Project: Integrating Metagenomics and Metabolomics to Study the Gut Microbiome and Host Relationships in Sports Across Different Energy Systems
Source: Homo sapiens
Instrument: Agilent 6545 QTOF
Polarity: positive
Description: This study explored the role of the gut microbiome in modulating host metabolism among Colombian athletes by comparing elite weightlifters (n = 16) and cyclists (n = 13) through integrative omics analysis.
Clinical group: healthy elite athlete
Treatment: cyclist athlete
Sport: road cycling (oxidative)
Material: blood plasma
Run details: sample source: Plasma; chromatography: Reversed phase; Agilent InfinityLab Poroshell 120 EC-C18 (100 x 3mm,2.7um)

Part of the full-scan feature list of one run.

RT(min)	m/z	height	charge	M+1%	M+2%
0.54	214.918	3.5e5	-	-	-
0.54	67.998	3.0e4	-	-	-
0.54	58.998	1.4e4	-	-	-
0.56	959.966	7.7e3	-	-	-
0.57	158.964	1.4e4	-	-	-
0.57	216.921	9.5e3	-	-	-
0.59	191.040	1.0e4	-	-	-
0.59	280.092	7.4e3	-	-	-
0.61	104.107	5.9e4	-	-	-
0.61	381.026	3.4e4	-	-	-
0.61	396.999	3.2e4	-	-	-
0.61	412.973	1.4e4	-	-	-
0.61	140.068	1.2e4	-	-	-
0.62	337.062	1.8e5	1	11	-
0.62	162.113	1.6e5	1	9	-
0.62	118.086	1.4e5	1	5	-
0.62	353.035	9.9e4	-	-	-
0.62	359.044	7.4e4	-	-	-
0.62	375.017	5.0e4	-	-	-
0.62	667.106	2.1e4	-	-	-
0.62	102.092	1.8e4	-	-	-
0.62	103.039	1.8e4	-	-	-
0.64	315.081	9.1e5	1	14	3
0.64	144.102	2.0e5	1	7	-
0.64	204.123	7.8e4	1	12	-
0.64	629.153	5.7e4	-	-	-
0.64	645.121	2.9e4	1	28	-
0.64	182.042	1.6e4	-	-	-
0.64	257.075	1.6e4	-	-	-
0.64	316.117	1.2e4	-	-	-
0.64	959.194	8.3e3	-	-	-
0.64	85.029	7.3e3	-	-	-
0.65	160.061	1.2e6	1	10	1
0.65	132.066	7.8e5	1	6	1
0.65	114.055	3.0e5	1	6	1
0.65	247.093	1.2e5	1	10	2
0.65	86.060	6.2e4	1	5	-
0.65	930.191	3.2e4	1	34	11
0.65	937.208	1.2e4	-	-	-
0.65	952.172	1.1e4	-	-	-
0.65	229.155	8.7e3	-	-	-
0.65	116.071	8.2e3	-	-	-
0.65	104.071	7.8e3	-	-	-
0.65	294.134	7.5e3	1	16	-
0.67	293.099	6.7e5	1	12	2
0.67	623.136	1.4e5	1	23	6
0.67	331.046	1.1e5	1	12	5
0.67	915.227	5.2e4	1	31	11
0.67	102.055	4.3e4	-	-	-
0.67	968.139	2.1e4	1	48	15
0.67	101.047	2.0e4	-	-	-
0.67	953.174	1.9e4	1	41	13
0.67	74.060	1.7e4	-	-	-
0.67	638.101	1.6e4	1	24	10
0.67	56.050	1.3e4	-	-	-
0.67	136.076	9.2e3	-	-	-
0.67	123.044	7.6e3	-	-	-
0.69	661.083	4.2e4	1	22	8
0.69	287.055	3.3e4	1	11	7
0.69	676.048	3.2e4	1	28	8
0.69	269.045	1.3e4	1	22	15
0.69	225.055	1.2e4	1	9	-
0.69	243.065	1.0e4	-	-	-
0.69	1006.086	8.7e3	1	51	23
0.70	317.056	1.0e4	1	15	-
0.70	187.072	9.9e3	-	-	-
0.72	136.931	1.8e4	-	-	-
0.72	235.093	7.4e3	-	-	-
0.74	350.018	7.5e3	2	24	-
0.75	118.921	9.9e3	-	-	-
0.77	302.020	1.1e4	1	21	-
0.79	169.036	7.4e4	1	7	-
0.79	204.124	6.7e4	1	10	-
0.79	56.965	2.6e4	-	-	-
0.79	128.986	1.7e4	-	-	-
0.79	224.993	1.6e4	-	-	-
0.79	110.976	1.5e4	-	-	-
0.79	206.983	1.4e4	-	-	-
0.79	152.009	1.4e4	-	-	-
0.79	141.041	1.3e4	-	-	-
0.79	144.102	1.2e4	-	-	-
0.79	137.046	9.6e3	-	-	-
0.79	346.010	9.4e3	-	-	-
0.79	100.991	7.8e3	-	-	-
0.82	136.076	1.3e5	1	9	-
0.82	123.044	8.0e4	1	8	-
0.82	119.049	6.2e4	1	9	-
0.82	147.044	1.6e4	-	-	-
0.82	77.039	1.5e4	-	-	-
0.82	95.049	1.4e4	-	-	-
0.82	121.065	9.8e3	-	-	-
0.82	182.081	9.2e3	-	-	-
0.84	165.055	1.7e4	-	-	-
0.84	118.065	7.9e3	-	-	-
0.92	153.066	9.5e3	1	14	-
0.95	132.101	1.1e4	-	-	-
0.97	229.155	1.9e4	1	16	-
0.98	218.139	9.1e3	1	19	-
1.03	262.165	2.1e4	1	17	3
1.17	160.085	7.8e3	-	-	-
1.36	100.076	3.1e4	1	6	-
1.38	77.039	4.8e4	1	6	-
1.38	107.049	1.7e4	1	7	-
1.38	119.073	7.9e3	-	-	-
1.38	105.045	7.2e3	1	6	-
1.40	120.081	4.8e5	1	10	-
1.40	103.054	1.9e5	1	9	-
1.40	166.086	2.1e4	1	12	-
1.40	95.049	8.3e3	-	-	-
1.51	922.010	1.0e5	-	-	-
1.81	923.013	2.2e4	-	-	-
1.99	126.091	7.2e3	-	-	-
2.02	232.155	7.4e3	-	-	-
2.45	160.076	1.2e4	1	14	-
2.47	188.071	4.2e5	1	14	2
2.47	146.060	2.2e5	1	10	1
2.47	118.065	1.5e5	1	10	-
2.47	144.081	1.5e5	1	12	-
2.47	132.081	6.6e4	1	12	-
2.47	143.073	5.7e4	-	-	-
2.47	159.092	5.5e4	1	12	-
2.47	205.097	4.9e4	1	15	-
2.47	170.060	4.7e4	1	12	-
2.47	117.057	4.1e4	-	-	-
2.47	115.054	3.7e4	1	13	-
2.47	130.065	3.6e4	1	12	-
2.47	142.065	3.6e4	-	-	-
2.47	118.086	2.3e4	1	9	4
2.47	117.070	1.7e4	-	-	-
2.95	146.060	1.2e4	1	8	-
2.96	188.071	3.0e4	1	13	-
3.08	90.948	9.2e3	-	-	-
3.20	72.937	2.5e4	-	-	-
3.23	105.033	1.1e4	-	-	-
3.23	77.039	9.6e3	-	-	-
3.25	585.375	1.2e4	1	35	10
3.26	99.948	1.3e4	1	7	-
3.46	78.997	1.2e4	-	-	-
4.24	60.987	7.8e3	-	-	-
4.24	453.344	7.2e3	1	28	-
4.47	260.186	7.9e3	1	14	-
4.50	453.344	9.2e3	1	25	8
4.58	304.212	2.7e4	1	17	-
4.68	566.428	7.4e3	1	39	-
4.73	304.212	8.0e3	1	18	-
5.28	130.065	9.3e3	1	15	-
5.29	98.984	2.9e4	-	-	-
5.44	286.202	1.8e4	1	18	-
5.52	585.271	9.6e4	1	33	8
5.57	286.202	1.2e4	1	19	-
5.90	286.202	7.6e3	-	-	-
6.20	130.065	1.4e4	-	-	-
6.30	363.217	3.3e4	1	25	-
6.30	310.202	1.7e4	1	17	-
6.33	288.217	7.7e4	1	17	-
6.35	332.243	2.8e4	1	18	-
6.45	332.243	7.9e3	-	-	-
6.53	151.075	7.4e3	-	-	-
6.99	271.206	8.5e3	1	28	-
7.24	314.233	6.0e4	1	18	-
7.49	314.233	4.1e4	1	22	-
7.59	585.272	2.5e5	1	34	7
7.59	829.699	7.9e3	-	-	-
7.78	328.249	9.2e3	1	18	-
7.87	316.249	1.9e5	1	17	3
7.87	257.175	9.4e3	-	-	-
8.01	158.154	4.2e4	1	11	-
8.01	102.092	1.0e4	1	9	-
8.10	340.249	8.1e3	-	-	-
8.23	512.335	1.4e4	-	-	-
8.53	343.296	1.5e4	1	24	-
8.53	342.265	1.4e4	1	21	-
8.54	240.232	2.1e4	1	21	-
8.59	985.947	8.5e3	3	91	-
8.61	288.290	5.3e4	1	20	-
8.61	1093.308	1.3e4	-	-	-
8.61	1093.684	7.4e3	-	-	-
8.63	1093.182	1.5e4	1	11	-
8.63	1093.055	1.0e4	2	103	-
8.64	979.612	2.2e4	3	121	-
8.64	979.502	1.5e4	3	212	-
8.64	980.391	9.6e3	1	11	28
8.66	979.724	2.6e4	1	7	-
8.66	980.058	2.2e4	-	-	-
8.66	965.272	9.1e3	3	219	-
8.66	979.390	7.6e3	2	61	-
8.66	882.054	7.6e3	-	-	-
8.66	1086.366	7.4e3	-	-	-
8.67	1086.055	4.7e4	-	-	-
8.67	1085.930	3.7e4	2	114	-
8.67	1086.555	2.7e4	-	-	-
8.67	1085.804	2.3e4	2	212	-
8.67	965.495	2.1e4	-	-	-
8.67	965.384	1.5e4	3	117	-
8.67	965.829	1.4e4	-	-	-
8.67	1085.678	1.2e4	-	-	-
8.69	1086.180	5.5e4	-	-	-
8.71	288.290	9.4e4	1	18	3
8.71	1086.681	1.6e4	-	-	-
8.71	1073.549	9.8e3	-	-	-
8.71	1073.425	9.3e3	-	-	-
8.72	342.264	1.7e4	-	-	-
8.79	1087.061	2.0e4	2	98	-
8.81	149.023	7.7e4	1	9	1
8.81	1087.187	2.8e4	1	8	-
8.81	1087.313	2.5e4	1	5	-
8.81	121.028	1.3e4	-	-	-
8.81	1086.936	1.2e4	2	173	-
8.81	1087.687	1.1e4	-	-	-
8.81	1087.813	9.4e3	-	-	-
8.82	1071.305	1.5e4	1	6	-
8.82	1071.054	1.5e4	2	75	-
8.82	1070.928	8.5e3	2	162	-
8.84	1071.179	1.6e4	2	66	-
8.87	342.265	1.7e4	1	28	-
8.92	288.291	6.2e5	1	19	2
8.92	106.086	1.3e4	-	-	-
8.96	244.264	7.7e3	1	23	-
9.07	209.060	7.4e3	1	17	-
9.14	368.280	2.7e4	1	21	-
9.14	228.269	1.5e4	1	18	-
9.17	288.291	7.0e5	1	22	2
9.17	270.280	1.0e4	1	18	-
9.19	230.248	4.2e4	1	16	-
9.22	344.280	5.4e4	1	23	-
9.22	209.117	2.4e4	1	19	-
9.22	244.264	1.3e4	1	20	-
9.25	332.317	1.1e4	1	26	-
9.29	98.984	5.0e4	-	-	-
9.37	368.280	1.0e4	1	27	-
9.45	1079.125	8.1e3	-	-	-
9.45	1087.253	8.0e3	1	22	-
9.45	1087.315	7.7e3	-	-	-
9.47	1079.249	9.3e3	-	-	-
9.47	1079.371	9.0e3	1	13	-
9.47	1079.313	8.1e3	-	-	-
9.48	1079.189	7.7e3	1	12	-
9.81	370.296	3.1e4	1	24	-
9.93	268.264	8.4e3	1	21	-
9.93	371.328	8.4e3	1	24	-
9.95	468.309	1.3e4	1	25	-
9.96	415.212	2.9e5	1	25	5
9.96	119.086	1.5e5	1	10	1
9.96	437.194	4.9e4	1	29	5
9.96	135.081	4.5e4	1	11	-
9.96	453.168	3.7e4	1	24	8
9.96	281.139	2.9e4	1	19	-
9.96	107.086	2.1e4	1	10	-
9.96	432.238	1.1e4	-	-	-
10.00	251.128	3.0e4	1	15	-
10.00	205.123	1.1e4	1	10	-
10.00	177.128	8.0e3	-	-	-
10.03	316.322	5.9e4	1	25	3
10.06	288.254	1.5e4	1	15	-
10.09	264.269	1.5e4	1	22	-
10.09	380.256	9.4e3	1	21	-
10.14	270.316	5.8e4	1	12	2
10.16	370.295	8.9e3	1	24	-
10.18	518.325	9.9e3	1	32	-
10.23	468.309	1.1e5	1	24	4
10.24	316.322	3.2e5	1	21	2
10.39	494.325	1.7e4	1	24	-
10.41	518.325	5.7e4	1	27	6
10.46	542.324	1.9e4	1	33	-
10.47	316.322	3.2e5	1	22	2
10.47	149.060	2.0e4	1	10	-
10.47	337.105	1.4e4	1	20	-
10.47	105.033	1.1e4	1	9	-
10.51	372.312	1.5e4	1	31	-
10.51	512.335	1.3e4	1	24	-
10.52	518.325	1.7e4	1	34	-
10.52	258.280	8.9e3	1	19	-
10.56	256.300	7.7e3	1	22	-
10.59	304.301	1.1e5	1	25	3
10.59	212.238	9.3e3	-	-	-
10.64	494.325	1.1e5	1	26	5
10.67	223.064	1.1e4	-	-	-
10.67	482.325	8.5e3	1	38	-
10.84	478.294	2.1e4	1	18	-
10.84	337.275	1.7e4	1	27	-
10.89	502.294	8.1e3	1	31	-
10.90	520.342	1.2e6	1	33	6
10.90	184.074	1.5e5	1	6	2
10.90	542.323	8.9e4	1	31	-
10.90	1039.674	4.0e4	1	54	20
10.90	558.296	2.4e4	1	29	9
10.90	125.000	1.3e4	-	-	-
10.90	104.107	1.2e4	-	-	-
10.90	619.258	1.1e4	1	42	-
10.90	562.309	9.2e3	1	34	26
10.90	98.984	7.6e3	-	-	-
10.90	1092.584	7.4e3	-	-	-
10.90	502.330	7.3e3	1	24	-
10.94	482.325	9.5e4	1	27	4
10.94	568.340	2.4e4	1	31	7
10.95	544.340	1.2e5	1	31	7
10.95	566.322	8.5e3	1	28	-
10.97	223.133	1.4e4	-	-	-
11.07	478.294	1.9e5	1	25	5
11.07	526.294	2.6e4	1	30	-
11.07	337.275	2.4e4	1	27	-
11.07	500.276	7.5e3	1	26	-
11.10	502.294	5.2e4	1	29	5
11.12	568.341	1.2e5	1	32	6
11.12	542.323	1.0e5	-	-	-
11.12	562.309	9.9e3	1	42	23
11.13	521.346	1.3e6	1	24	3
11.13	1039.676	1.1e6	1	62	18
11.13	184.074	8.5e4	1	5	-
11.13	1061.655	5.4e4	1	66	-
11.13	1087.670	3.9e4	1	59	22
11.13	1066.129	2.5e4	2	168	-
11.13	502.330	2.4e4	1	26	-
11.13	1092.585	2.2e4	1	70	27
11.13	1050.657	1.8e4	2	131	-
11.13	546.797	1.5e4	2	85	-
11.13	791.986	1.3e4	2	74	-
11.13	1077.628	1.1e4	2	71	-
11.13	806.463	1.0e4	2	132	-
11.13	539.313	9.5e3	2	50	-
11.13	125.000	8.3e3	-	-	-
11.13	548.300	7.7e3	2	62	-
11.13	281.296	7.7e3	-	-	-
11.13	574.259	7.5e3	1	34	73
11.15	1063.671	1.9e5	1	59	20
11.15	104.107	7.1e4	1	7	-
11.15	558.296	2.7e4	1	38	25
11.15	1078.631	1.6e4	-	-	-
11.15	619.258	1.5e4	1	32	13
11.15	1064.156	1.0e4	-	-	-
11.15	1063.156	9.3e3	-	-	-
11.15	1079.131	8.3e3	-	-	-
11.17	544.341	7.1e5	1	31	6
11.17	543.326	3.0e4	-	-	-
11.17	1085.655	1.6e4	1	60	-
11.18	566.322	2.8e4	1	27	-
11.18	582.297	8.9e3	1	38	-
11.27	424.343	9.9e4	1	27	4
11.32	298.348	1.8e5	1	20	3
11.33	508.340	1.5e4	1	25	7
11.38	496.343	1.4e6	1	41	7
11.38	184.074	3.0e5	1	7	1
11.38	991.674	1.3e5	1	51	15
11.38	518.323	1.1e5	1	26	-
11.38	125.000	2.5e4	-	-	-
11.38	1013.656	2.4e4	1	62	-
11.38	104.107	1.9e4	-	-	-
11.38	595.258	1.5e4	1	52	16
11.38	478.330	1.3e4	1	27	-
11.38	1044.585	1.2e4	1	43	-
11.38	755.987	8.3e3	-	-	-
11.40	534.296	2.9e4	1	31	10
11.40	98.984	1.4e4	-	-	-
11.40	1016.636	9.5e3	-	-	-
11.40	538.309	8.7e3	1	25	19
11.40	1080.563	7.4e3	1	59	58
11.45	546.356	3.0e4	1	29	6
11.48	570.356	3.4e4	1	32	9
11.50	431.316	1.8e4	1	32	-
11.58	118.086	1.1e4	-	-	-
11.60	454.294	5.4e4	1	24	5
11.60	235.169	1.7e4	1	14	-
11.63	249.186	8.2e3	-	-	-
11.65	535.299	8.3e3	-	-	-
11.65	596.264	7.4e3	1	25	-
11.66	991.679	1.4e6	1	76	25
11.66	497.347	1.4e6	1	27	4
11.66	496.458	3.6e5	-	-	-
11.66	184.073	1.5e5	1	6	1
11.66	104.107	9.2e4	1	6	-
11.66	1013.656	7.7e4	1	52	-
11.66	478.330	4.1e4	1	24	4
11.66	498.391	3.8e4	-	-	-
11.66	1018.130	3.2e4	2	145	-
11.66	770.966	1.8e4	2	60	-
11.66	523.299	1.6e4	2	35	-
11.66	524.301	1.4e4	2	64	-
11.66	522.797	1.3e4	1	45	71
11.66	755.987	1.3e4	2	87	-
11.66	125.000	1.3e4	-	-	-
11.66	1029.629	1.2e4	1	56	31
11.66	258.110	1.2e4	-	-	-
11.66	770.464	1.1e4	-	-	-
11.66	313.274	1.0e4	-	-	-
11.66	515.314	9.3e3	2	63	-
11.66	599.440	8.3e3	-	-	-
11.66	507.325	7.5e3	2	46	-
11.68	546.356	1.3e5	1	31	6
11.68	1041.690	6.1e4	1	53	19
11.68	1002.657	2.5e4	2	114	-
11.69	1015.638	3.4e4	1	57	23
11.69	1044.586	2.2e4	1	64	-
11.69	595.259	1.4e4	-	-	-
11.71	518.323	1.2e5	1	25	-
11.71	534.296	3.2e4	-	-	-
11.71	1080.563	9.7e3	1	68	51
11.71	538.309	8.5e3	1	37	32
11.71	402.358	8.3e3	1	29	-
11.71	459.249	7.2e3	-	-	-
11.73	400.343	8.8e4	1	28	-
